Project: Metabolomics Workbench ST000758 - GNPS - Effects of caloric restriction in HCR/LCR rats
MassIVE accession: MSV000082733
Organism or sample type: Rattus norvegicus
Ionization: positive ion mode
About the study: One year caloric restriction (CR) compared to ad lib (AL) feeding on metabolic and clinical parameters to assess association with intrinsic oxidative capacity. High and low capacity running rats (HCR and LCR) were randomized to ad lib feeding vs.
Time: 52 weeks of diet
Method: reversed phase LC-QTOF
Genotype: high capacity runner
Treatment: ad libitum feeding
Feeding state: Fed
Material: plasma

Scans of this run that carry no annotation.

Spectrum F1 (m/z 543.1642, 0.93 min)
strong (>30%): 487.102 543.165
medium (5-30%): 184.073 185.076 470.117 525.313 526.181
weak (<5%): 86.097 104.107 104.121 105.107 175.015 239.047 413.054 414.051 437.163 437.192 469.113 483.169 525.181 541.401 541.466

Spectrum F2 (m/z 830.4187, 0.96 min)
strong (>30%): 399.194 415.209 416.221 432.239 830.419
medium (5-30%): 119.086 281.137 343.129
weak (<5%): 120.088 135.080 263.127 295.116 397.203 398.197 399.248 414.229 429.225 437.185 438.192 449.143 770.369 813.437

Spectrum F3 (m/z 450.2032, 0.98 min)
strong (>30%): 119.086 394.089 433.174
medium (5-30%): 260.990 337.023 338.026 393.085 450.206
weak (<5%): 83.050 107.086 135.079 147.114 148.118 163.016 261.998 299.102 321.024 344.312 349.103 377.084 397.311 404.268

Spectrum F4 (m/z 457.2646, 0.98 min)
strong (>30%): 59.063 161.132 337.204 355.215
medium (5-30%): 88.115 119.084 121.098 133.100 135.082 177.122 198.993 256.968 397.223 423.242 440.268
weak (<5%): 133.067 175.111 230.244 323.189 342.191 343.210 397.159

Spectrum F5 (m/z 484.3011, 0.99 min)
strong (>30%): 88.113 484.302
medium (5-30%): 467.356
weak (<5%): 88.076 89.059 100.114 133.067 133.083 133.091 157.084 177.109 251.131 283.174 327.200 346.213 364.223 403.355 430.265 431.340 449.214 449.359 467.382

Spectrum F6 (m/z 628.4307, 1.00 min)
strong (>30%): 230.247
medium (5-30%): 149.023 197.189 205.083 299.250 313.144 330.174 459.282 506.259 524.268 537.171 566.096 566.283 593.239 611.134 611.165 611.336
weak (<5%): 163.087 315.196 316.274 568.266 628.424

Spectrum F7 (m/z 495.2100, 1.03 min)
strong (>30%): 495.213
medium (5-30%): 184.075 435.155
weak (<5%): 86.100 147.115 185.075 374.942 435.279 477.329

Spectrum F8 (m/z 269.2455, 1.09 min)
strong (>30%): 69.072 79.057 81.073 123.116 191.177 205.191 233.220 251.193 252.160
medium (5-30%): 98.985 109.100 123.123 125.108 135.116 149.096 233.189

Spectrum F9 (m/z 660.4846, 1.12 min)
strong (>30%): 619.141 660.487
medium (5-30%): 274.274 556.277 643.455
weak (<5%): 133.088 177.107 184.074 221.145 247.233 264.247 273.240 291.193 292.234 331.248 397.193 422.111 496.177 503.324 540.183 618.128 643.474

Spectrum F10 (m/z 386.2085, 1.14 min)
strong (>30%): 215.143 313.118 369.182 386.209
medium (5-30%): 57.073 119.086 159.080 173.131 201.127 219.138 281.176
weak (<5%): 88.114 131.088 133.066 145.107 165.092 173.097 187.110 187.146 257.054 323.220 351.214

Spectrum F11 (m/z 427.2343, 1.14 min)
strong (>30%): 427.235
medium (5-30%): 59.063 119.084
weak (<5%): 88.118

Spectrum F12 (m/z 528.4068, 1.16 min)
strong (>30%): 528.404
medium (5-30%): 371.226 511.381 511.401
weak (<5%): 88.114 89.063 99.119 104.110 133.087 166.122 177.109 177.120 184.073 221.141 229.213 250.247 274.267 371.215 386.268 414.204 469.226 472.130
